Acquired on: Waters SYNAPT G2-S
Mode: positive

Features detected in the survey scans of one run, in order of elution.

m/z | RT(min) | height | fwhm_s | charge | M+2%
833.246 | 0.21 | 4.6e2 | 9 | - | -
158.013 | 0.24 | 3.7e2 | 22 | - | -
759.210 | 0.37 | 4.5e2 | 13 | - | -
326.376 | 0.41 | 4.2e2 | 16 | - | -
101.008 | 0.43 | 6.5e2 | 20 | - | -
354.284 | 0.43 | 3.9e2 | 12 | - | -
285.042 | 0.51 | 3.9e2 | 13 | - | -
832.223 | 0.51 | 3.7e2 | 7 | - | -
149.023 | 0.57 | 1.2e3 | 5 | - | -
686.200 | 0.57 | 1.0e3 | 26 | 1 | -
287.090 | 0.59 | 1.8e3 | 5 | - | -
253.049 | 0.59 | 1.3e3 | 5 | - | -
215.069 | 0.59 | 1.1e3 | 6 | - | -
832.237 | 0.59 | 9.7e2 | 9 | 1 | -
686.192 | 0.59 | 5.5e2 | 7 | - | -
271.168 | 0.59 | 4.4e2 | 4 | - | -
218.117 | 0.61 | 1.6e3 | 3 | - | -
167.106 | 0.61 | 1.5e3 | 3 | - | -
139.038 | 0.61 | 1.3e3 | 4 | - | -
127.038 | 0.61 | 1.2e3 | 3 | - | -
685.201 | 0.61 | 8.9e2 | 22 | - | -
200.107 | 0.61 | 8.8e2 | 6 | - | -
131.049 | 0.61 | 7.4e2 | 7 | - | -
163.148 | 0.61 | 4.1e2 | 7 | - | -
139.054 | 0.61 | 4.0e2 | 3 | - | -
212.165 | 0.63 | 1.8e3 | 3 | - | -
296.257 | 0.63 | 1.7e3 | 6 | - | -
223.094 | 0.63 | 1.2e3 | 5 | - | -
197.059 | 0.63 | 8.4e2 | 6 | - | -
315.048 | 0.63 | 3.9e2 | 8 | - | -
292.226 | 0.64 | 1.5e3 | 4 | - | -
230.118 | 0.64 | 1.5e3 | 4 | - | -
165.054 | 0.64 | 1.5e3 | 4 | - | -
204.102 | 0.64 | 1.3e3 | 4 | - | -
351.179 | 0.64 | 9.2e2 | 3 | - | -
308.221 | 0.64 | 7.5e2 | 6 | - | -
273.183 | 0.64 | 5.8e2 | 4 | - | -
179.034 | 0.64 | 4.9e2 | 11 | - | -
155.071 | 0.64 | 4.3e2 | 5 | - | -
143.085 | 0.64 | 3.9e2 | 5 | - | -
355.047 | 0.66 | 1.9e3 | 5 | - | -
294.242 | 0.66 | 1.8e3 | 6 | - | -
158.060 | 0.66 | 1.6e3 | 6 | - | -
193.049 | 0.66 | 1.4e3 | 6 | - | -
267.156 | 0.66 | 9.3e2 | 5 | - | -
261.220 | 0.66 | 5.7e2 | 8 | - | -
111.080 | 0.66 | 4.2e2 | 7 | - | -
347.185 | 0.69 | 8.5e2 | 5 | - | -
610.182 | 0.69 | 7.8e2 | 10 | 1 | -
196.096 | 0.71 | 1.5e3 | 4 | - | -
165.102 | 0.71 | 1.5e3 | 6 | - | -
150.055 | 0.71 | 1.5e3 | 6 | - | -
175.086 | 0.71 | 1.1e3 | 15 | - | -
395.204 | 0.73 | 1.9e3 | 4 | - | -
173.132 | 0.73 | 1.9e3 | 5 | - | -
201.162 | 0.73 | 1.9e3 | 3 | - | -
195.114 | 0.73 | 1.8e3 | 3 | - | -
180.102 | 0.73 | 1.8e3 | 6 | - | -
211.143 | 0.73 | 1.7e3 | 6 | - | -
128.107 | 0.73 | 1.7e3 | 3 | - | -
123.080 | 0.73 | 1.5e3 | 5 | - | -
166.086 | 0.73 | 1.5e3 | 18 | - | -
199.145 | 0.73 | 1.5e3 | 5 | - | -
185.131 | 0.73 | 1.5e3 | 6 | - | -
125.060 | 0.73 | 1.4e3 | 5 | - | -
194.117 | 0.73 | 1.3e3 | 6 | - | -
206.117 | 0.73 | 1.3e3 | 6 | - | -
196.132 | 0.73 | 1.2e3 | 6 | - | -
139.086 | 0.73 | 1.2e3 | 30 | - | -
141.069 | 0.73 | 1.1e3 | 6 | - | -
393.189 | 0.73 | 1.0e3 | 5 | - | -
258.113 | 0.73 | 1.0e3 | 5 | - | -
109.064 | 0.73 | 1.0e3 | 6 | - | -
181.133 | 0.73 | 1.0e3 | 9 | - | -
274.109 | 0.73 | 9.3e2 | 10 | - | -
193.098 | 0.73 | 9.1e2 | 12 | - | -
138.091 | 0.73 | 8.7e2 | 11 | - | -
221.128 | 0.73 | 8.6e2 | 13 | - | -
167.118 | 0.73 | 7.9e2 | 38 | - | -
266.177 | 0.73 | 7.6e2 | 8 | - | -
179.069 | 0.73 | 6.9e2 | 6 | - | -
100.075 | 0.73 | 6.6e2 | 21 | - | -
181.086 | 0.75 | 2.0e3 | 5 | - | -
217.122 | 0.75 | 1.9e3 | 4 | - | -
191.143 | 0.75 | 1.9e3 | 5 | - | -
226.180 | 0.75 | 1.9e3 | 3 | - | -
131.085 | 0.75 | 1.9e3 | 5 | - | -
265.179 | 0.75 | 1.9e3 | 3 | - | -
302.104 | 0.75 | 1.9e3 | 3 | - | -
221.153 | 0.75 | 1.9e3 | 5 | - | -
209.153 | 0.75 | 1.9e3 | 4 | - | -
235.169 | 0.75 | 1.9e3 | 4 | - | -
193.122 | 0.75 | 1.9e3 | 4 | - | -
195.101 | 0.75 | 1.8e3 | 6 | - | -
233.154 | 0.75 | 1.7e3 | 4 | - | -
247.169 | 0.75 | 1.7e3 | 4 | - | -
262.108 | 0.75 | 1.7e3 | 4 | - | -
251.164 | 0.75 | 1.7e3 | 6 | - | -
175.111 | 0.75 | 1.7e3 | 6 | - | -
309.181 | 0.75 | 1.7e3 | 3 | - | -
132.081 | 0.75 | 1.7e3 | 5 | - | -
251.138 | 0.75 | 1.6e3 | 10 | - | -
196.169 | 0.75 | 1.6e3 | 5 | - | -
395.163 | 0.75 | 1.6e3 | 4 | - | -
267.169 | 0.75 | 1.6e3 | 4 | - | -
201.127 | 0.75 | 1.6e3 | 4 | - | -
210.111 | 0.75 | 1.6e3 | 4 | - | -
161.132 | 0.75 | 1.6e3 | 5 | - | -
215.142 | 0.75 | 1.6e3 | 6 | - | -
253.142 | 0.75 | 1.6e3 | 4 | - | -
217.158 | 0.75 | 1.6e3 | 4 | - | -
203.142 | 0.75 | 1.5e3 | 4 | - | -
277.142 | 0.75 | 1.5e3 | 4 | - | -
149.132 | 0.75 | 1.5e3 | 12 | - | -
147.080 | 0.75 | 1.5e3 | 5 | - | -
151.075 | 0.75 | 1.5e3 | 5 | - | -
163.075 | 0.75 | 1.5e3 | 5 | - | -
207.101 | 0.75 | 1.4e3 | 5 | - | -
263.126 | 0.75 | 1.4e3 | 9 | - | -
115.054 | 0.75 | 1.4e3 | 6 | - | -
209.116 | 0.75 | 1.4e3 | 6 | - | -
249.147 | 0.75 | 1.4e3 | 5 | - | -
236.128 | 0.75 | 1.3e3 | 5 | - | -
193.085 | 0.75 | 1.3e3 | 12 | - | -
161.096 | 0.75 | 1.3e3 | 4 | - | -
313.198 | 0.75 | 1.3e3 | 4 | - | -
205.158 | 0.75 | 1.2e3 | 5 | - | -
204.101 | 0.75 | 1.2e3 | 6 | - | -
169.097 | 0.75 | 1.2e3 | 5 | - | -
164.107 | 0.75 | 1.2e3 | 10 | - | -
139.111 | 0.75 | 1.2e3 | 10 | - | -
128.062 | 0.75 | 1.2e3 | 6 | - | -
269.153 | 0.75 | 1.2e3 | 12 | - | -
177.090 | 0.75 | 1.2e3 | 6 | - | -
125.096 | 0.75 | 1.2e3 | 8 | - | -
296.185 | 0.75 | 1.2e3 | 6 | - | -
126.091 | 0.75 | 1.2e3 | 11 | - | -
306.132 | 0.75 | 1.2e3 | 7 | - | -
232.097 | 0.75 | 1.1e3 | 6 | - | -
275.199 | 0.75 | 1.1e3 | 12 | - | -
259.133 | 0.75 | 1.1e3 | 9 | - | -
194.080 | 0.75 | 1.1e3 | 7 | - | -
167.070 | 0.75 | 1.1e3 | 11 | - | -
147.044 | 0.75 | 1.1e3 | 5 | - | -
238.106 | 0.75 | 1.1e3 | 8 | - | -
213.161 | 0.75 | 1.1e3 | 6 | - | -
206.081 | 0.75 | 1.1e3 | 13 | - | -
168.080 | 0.75 | 1.0e3 | 8 | - | -
129.069 | 0.75 | 1.0e3 | 6 | - | -
137.132 | 0.75 | 9.9e2 | 7 | - | -
173.096 | 0.75 | 9.8e2 | 11 | - | -
138.055 | 0.75 | 9.7e2 | 10 | - | -
171.149 | 0.75 | 9.5e2 | 6 | - | -
221.116 | 0.75 | 9.1e2 | 12 | - | -
323.184 | 0.75 | 9.0e2 | 10 | - | -
117.070 | 0.75 | 8.8e2 | 9 | - | -
363.178 | 0.75 | 8.4e2 | 7 | - | -
231.113 | 0.75 | 8.2e2 | 9 | - | -
114.091 | 0.75 | 8.0e2 | 18 | - | -
224.164 | 0.75 | 8.0e2 | 6 | - | -
396.236 | 0.76 | 1.9e3 | 7 | - | -
223.143 | 0.76 | 1.9e3 | 10 | - | -
279.158 | 0.76 | 1.4e3 | 8 | - | -
210.148 | 0.76 | 1.3e3 | 8 | - | -
198.112 | 0.76 | 1.2e3 | 5 | - | -
171.114 | 0.76 | 1.0e3 | 25 | - | -
220.133 | 0.76 | 9.2e2 | 10 | - | -
233.116 | 0.76 | 8.1e2 | 19 | - | -
265.140 | 0.76 | 7.9e2 | 17 | - | -
158.081 | 0.76 | 5.4e2 | 9 | - | -
342.227 | 0.78 | 1.8e3 | 6 | - | -
211.108 | 0.78 | 1.5e3 | 13 | - | -
250.093 | 0.78 | 1.5e3 | 8 | - | -
315.229 | 0.78 | 1.2e3 | 8 | - | -
251.127 | 0.78 | 1.1e3 | 9 | - | -
244.097 | 0.78 | 5.9e2 | 9 | - | -
186.112 | 0.80 | 1.6e3 | 8 | - | -
295.151 | 0.80 | 1.5e3 | 7 | - | -
167.106 | 0.80 | 1.5e3 | 14 | - | -
253.163 | 0.80 | 1.4e3 | 8 | - | -
194.103 | 0.80 | 1.4e3 | 8 | - | -
271.096 | 0.80 | 1.2e3 | 7 | - | -
150.102 | 0.80 | 1.1e3 | 9 | - | -
270.063 | 0.80 | 1.1e3 | 6 | - | -
144.101 | 0.80 | 9.7e2 | 10 | - | -
111.091 | 0.80 | 6.4e2 | 14 | - | -
137.107 | 0.81 | 1.9e3 | 13 | - | -
248.128 | 0.81 | 1.3e3 | 10 | - | -
279.136 | 0.81 | 1.1e3 | 9 | - | -
127.086 | 0.81 | 9.7e2 | 17 | - | -
309.177 | 0.81 | 7.8e2 | 7 | - | -
416.261 | 0.81 | 6.4e2 | 12 | - | -
143.072 | 0.81 | 6.3e2 | 9 | - | -
286.164 | 0.81 | 4.3e2 | 6 | - | -
194.154 | 0.81 | 4.2e2 | 12 | - | -
200.107 | 0.84 | 1.4e3 | 21 | - | -
206.154 | 0.84 | 8.3e2 | 10 | - | -
249.133 | 0.84 | 7.3e2 | 27 | - | -
112.075 | 0.84 | 6.7e2 | 18 | - | -
148.112 | 0.84 | 6.2e2 | 12 | - | -
180.137 | 0.84 | 5.1e2 | 13 | - | -
103.054 | 0.84 | 4.9e2 | 12 | - | -
191.118 | 0.84 | 4.9e2 | 11 | - | -
267.132 | 0.86 | 1.9e3 | 10 | - | -
150.091 | 0.86 | 1.8e3 | 13 | - | -
292.152 | 0.86 | 1.5e3 | 11 | - | -
236.091 | 0.86 | 1.1e3 | 13 | - | -
299.055 | 0.86 | 8.8e2 | 9 | - | -
169.122 | 0.86 | 8.6e2 | 5 | - | -
286.109 | 0.86 | 8.4e2 | 9 | - | -
259.096 | 0.86 | 8.3e2 | 19 | - | -
260.125 | 0.86 | 7.0e2 | 8 | - | -
208.133 | 0.86 | 6.9e2 | 8 | - | -
131.049 | 0.86 | 6.2e2 | 8 | - | -
146.096 | 0.86 | 5.6e2 | 10 | - | -
135.055 | 0.86 | 4.4e2 | 14 | - | -
214.143 | 0.86 | 4.2e2 | 7 | - | -
192.101 | 0.88 | 1.9e3 | 14 | 1 | -
304.299 | 0.88 | 1.7e3 | 8 | - | -
248.114 | 0.88 | 1.0e3 | 8 | - | -
212.059 | 0.88 | 9.8e2 | 8 | - | -
124.076 | 0.88 | 9.4e2 | 23 | - | -
369.186 | 0.88 | 8.4e2 | 5 | - | -
220.097 | 0.88 | 6.3e2 | 38 | - | -
233.127 | 0.88 | 6.1e2 | 9 | - | -
236.137 | 0.88 | 5.6e2 | 13 | - | -
182.117 | 0.88 | 5.3e2 | 12 | - | -
265.078 | 0.88 | 5.1e2 | 6 | - | -
125.107 | 0.88 | 4.0e2 | 11 | - | -
127.050 | 0.89 | 1.3e3 | 24 | - | -
209.091 | 0.89 | 7.8e2 | 10 | - | -
249.122 | 0.89 | 7.7e2 | 7 | - | -
759.218 | 0.89 | 5.0e2 | 7 | - | -
169.116 | 0.89 | 4.4e2 | 15 | - | -
167.125 | 0.89 | 4.0e2 | 13 | - | -
118.049 | 0.89 | 4.0e2 | 6 | - | -
133.076 | 0.89 | 3.9e2 | 9 | - | -
255.133 | 0.91 | 1.6e3 | 10 | - | -
168.101 | 0.91 | 8.5e2 | 11 | - | -
685.200 | 0.91 | 6.1e2 | 13 | - | -
279.095 | 0.91 | 6.0e2 | 11 | - | -
385.164 | 0.91 | 5.0e2 | 19 | - | -
135.091 | 0.91 | 4.9e2 | 18 | - | -
415.252 | 0.91 | 4.3e2 | 8 | - | -
225.007 | 0.93 | 6.8e2 | 15 | - | -
832.240 | 0.93 | 5.2e2 | 9 | 1 | -
179.117 | 0.93 | 5.2e2 | 16 | - | -
245.127 | 0.93 | 4.5e2 | 14 | - | -
252.107 | 0.93 | 3.7e2 | 6 | - | -
200.164 | 0.95 | 1.1e3 | 20 | - | -
686.199 | 0.95 | 5.6e2 | 10 | - | -
218.076 | 0.95 | 4.7e2 | 7 | - | -
311.109 | 0.96 | 5.2e2 | 14 | - | -
142.035 | 0.96 | 4.7e2 | 8 | - | -
280.096 | 0.96 | 4.3e2 | 5 | - | -
458.470 | 0.98 | 1.2e3 | 12 | - | -
163.086 | 0.98 | 9.5e2 | 23 | - | -
166.097 | 0.98 | 5.2e2 | 14 | - | -
283.074 | 0.98 | 4.8e2 | 12 | - | -
181.133 | 0.98 | 4.2e2 | 4 | - | -
160.096 | 1.00 | 1.6e3 | 22 | - | -
514.533 | 1.00 | 1.4e3 | 9 | 1 | -
235.056 | 1.00 | 9.2e2 | 18 | - | -
486.503 | 1.00 | 8.1e2 | 13 | - | -
141.102 | 1.00 | 7.2e2 | 16 | - | -
187.123 | 1.00 | 4.4e2 | 10 | - | -
243.064 | 1.01 | 8.5e2 | 17 | - | -
153.102 | 1.01 | 8.5e2 | 29 | - | -
207.150 | 1.01 | 4.2e2 | 9 | - | -
163.041 | 1.01 | 4.2e2 | 9 | - | -
170.095 | 1.03 | 1.7e3 | 8 | - | -
158.096 | 1.03 | 1.7e3 | 8 | - | -
142.097 | 1.03 | 1.3e3 | 28 | - | -
146.071 | 1.03 | 1.2e3 | 14 | - | -
126.055 | 1.03 | 6.0e2 | 22 | - | -
125.047 | 1.03 | 5.9e2 | 22 | - | -
124.086 | 1.03 | 4.8e2 | 23 | - | -
121.076 | 1.03 | 4.6e2 | 10 | - | -
181.108 | 1.05 | 1.7e3 | 25 | - | -
267.141 | 1.05 | 9.4e2 | 14 | - | -
160.075 | 1.05 | 7.2e2 | 19 | - | -
159.007 | 1.05 | 7.1e2 | 4 | - | -
203.117 | 1.05 | 6.1e2 | 19 | - | -
212.111 | 1.05 | 5.0e2 | 19 | - | -
364.117 | 1.05 | 4.8e2 | 11 | - | -
155.118 | 1.05 | 4.2e2 | 12 | - | -
184.108 | 1.07 | 1.4e3 | 36 | - | -
224.091 | 1.07 | 1.0e3 | 29 | - | -
212.091 | 1.07 | 9.6e2 | 15 | - | -
251.145 | 1.07 | 9.4e2 | 7 | - | -
369.114 | 1.07 | 9.0e2 | 9 | - | -
349.137 | 1.07 | 8.2e2 | 15 | - | -
240.268 | 1.07 | 7.5e2 | 40 | - | -
336.104 | 1.07 | 7.5e2 | 10 | - | -
156.113 | 1.07 | 7.0e2 | 19 | - | -
348.139 | 1.07 | 7.0e2 | 14 | - | -
429.187 | 1.07 | 6.7e2 | 7 | - | -
324.119 | 1.07 | 6.5e2 | 14 | - | -
327.177 | 1.07 | 6.2e2 | 11 | - | -
290.118 | 1.07 | 6.0e2 | 23 | - | -
246.111 | 1.07 | 5.9e2 | 27 | - | -
438.171 | 1.07 | 5.7e2 | 11 | - | -
164.081 | 1.07 | 5.1e2 | 17 | - | -
341.137 | 1.07 | 4.9e2 | 11 | - | -
398.252 | 1.07 | 4.8e2 | 24 | - | -
277.142 | 1.07 | 4.6e2 | 9 | - | -
196.106 | 1.07 | 4.6e2 | 20 | - | -
293.153 | 1.07 | 4.6e2 | 5 | - | -
152.082 | 1.07 | 4.0e2 | 14 | - | -
327.140 | 1.08 | 1.5e3 | 7 | - | -
151.123 | 1.08 | 1.3e3 | 10 | - | -
326.196 | 1.08 | 1.2e3 | 16 | - | -
149.070 | 1.08 | 1.1e3 | 11 | - | -
260.185 | 1.08 | 1.0e3 | 18 | - | -
251.102 | 1.08 | 1.0e3 | 36 | - | -
113.071 | 1.08 | 9.7e2 | 16 | - | -
273.083 | 1.08 | 8.8e2 | 14 | - | -
413.213 | 1.08 | 8.6e2 | 14 | - | -
106.065 | 1.08 | 8.5e2 | 12 | - | -
345.131 | 1.08 | 7.9e2 | 21 | - | -
371.167 | 1.08 | 7.7e2 | 12 | - | -
313.132 | 1.08 | 6.7e2 | 12 | - | -
269.134 | 1.08 | 6.7e2 | 9 | - | -
425.177 | 1.08 | 6.1e2 | 12 | - | -
179.081 | 1.08 | 6.0e2 | 30 | - | -
440.131 | 1.08 | 5.8e2 | 5 | - | -
221.091 | 1.08 | 5.1e2 | 21 | - | -
343.153 | 1.08 | 4.9e2 | 13 | - | -
277.117 | 1.08 | 4.5e2 | 17 | - | -
346.173 | 1.08 | 4.0e2 | 6 | - | -
387.161 | 1.11 | 1.5e3 | 19 | - | -
260.126 | 1.11 | 7.4e2 | 18 | - | -
273.059 | 1.11 | 5.8e2 | 17 | - | -
257.116 | 1.11 | 5.1e2 | 11 | - | -
378.147 | 1.11 | 4.6e2 | 11 | - | -
265.078 | 1.13 | 1.4e3 | 8 | - | -
355.172 | 1.13 | 1.1e3 | 10 | - | -
280.093 | 1.13 | 1.0e3 | 21 | - | -
197.092 | 1.13 | 9.8e2 | 15 | - | -
427.170 | 1.13 | 9.7e2 | 20 | - | -
371.073 | 1.13 | 9.4e2 | 18 | - | -
315.102 | 1.13 | 9.1e2 | 15 | - | -
294.135 | 1.13 | 8.0e2 | 12 | - | -
205.098 | 1.13 | 7.7e2 | 12 | - | -
371.146 | 1.13 | 7.4e2 | 9 | - | -
439.190 | 1.13 | 7.2e2 | 27 | - | -
412.200 | 1.13 | 6.5e2 | 19 | - | -
339.102 | 1.13 | 5.9e2 | 8 | - | -
285.130 | 1.13 | 5.1e2 | 29 | - | -
380.096 | 1.13 | 5.0e2 | 14 | - | -
356.242 | 1.13 | 4.9e2 | 8 | - | -
353.119 | 1.13 | 4.9e2 | 12 | - | -
450.174 | 1.13 | 4.8e2 | 10 | - | -
296.167 | 1.13 | 4.5e2 | 6 | - | -
241.095 | 1.13 | 4.2e2 | 7 | - | -
230.080 | 1.13 | 4.0e2 | 14 | - | -
228.123 | 1.15 | 1.9e3 | 20 | - | -
317.038 | 1.15 | 1.8e3 | 10 | - | -
325.088 | 1.15 | 1.4e3 | 17 | - | -
411.197 | 1.15 | 1.1e3 | 23 | - | -
294.109 | 1.15 | 1.1e3 | 22 | - | -
351.104 | 1.15 | 9.5e2 | 17 | - | -
345.167 | 1.15 | 8.1e2 | 15 | - | -
373.125 | 1.15 | 7.5e2 | 13 | - | -
338.119 | 1.15 | 7.1e2 | 15 | - | -
445.116 | 1.15 | 6.3e2 | 15 | - | -
215.068 | 1.15 | 6.0e2 | 9 | - | -
367.078 | 1.15 | 6.0e2 | 14 | - | -
311.145 | 1.15 | 5.2e2 | 20 | - | -
307.161 | 1.15 | 5.1e2 | 10 | - | -
331.172 | 1.15 | 4.5e2 | 17 | - | -
311.182 | 1.15 | 4.3e2 | 14 | - | -
270.131 | 1.15 | 3.9e2 | 16 | - | -
232.117 | 1.15 | 3.8e2 | 8 | - | -
443.164 | 1.15 | 3.8e2 | 9 | - | -
292.152 | 1.16 | 1.6e3 | 22 | - | -
316.146 | 1.16 | 1.0e3 | 21 | - | -
309.146 | 1.16 | 7.3e2 | 24 | - | -
253.061 | 1.16 | 7.0e2 | 10 | - | -
286.089 | 1.16 | 6.6e2 | 16 | - | -
331.123 | 1.16 | 5.2e2 | 8 | - | -
289.033 | 1.16 | 5.1e2 | 16 | - | -
168.086 | 1.16 | 4.6e2 | 12 | - | -
397.125 | 1.16 | 3.9e2 | 9 | - | -
270.077 | 1.18 | 1.7e3 | 22 | - | -
355.099 | 1.18 | 1.6e3 | 21 | - | -
268.094 | 1.18 | 1.0e3 | 14 | - | -
172.097 | 1.18 | 9.0e2 | 21 | - | -
455.166 | 1.18 | 9.0e2 | 20 | - | -
226.107 | 1.18 | 8.7e2 | 30 | - | -
284.147 | 1.18 | 8.0e2 | 24 | - | -
173.043 | 1.18 | 5.3e2 | 16 | - | -
228.085 | 1.18 | 4.6e2 | 10 | - | -
238.128 | 1.18 | 4.0e2 | 13 | - | -
232.093 | 1.20 | 1.3e3 | 17 | - | -
126.066 | 1.20 | 1.2e3 | 23 | - | -
237.134 | 1.20 | 1.2e3 | 18 | - | -
100.036 | 1.20 | 8.9e2 | 13 | - | -
249.121 | 1.20 | 7.2e2 | 10 | - | -
329.144 | 1.20 | 6.9e2 | 11 | - | -
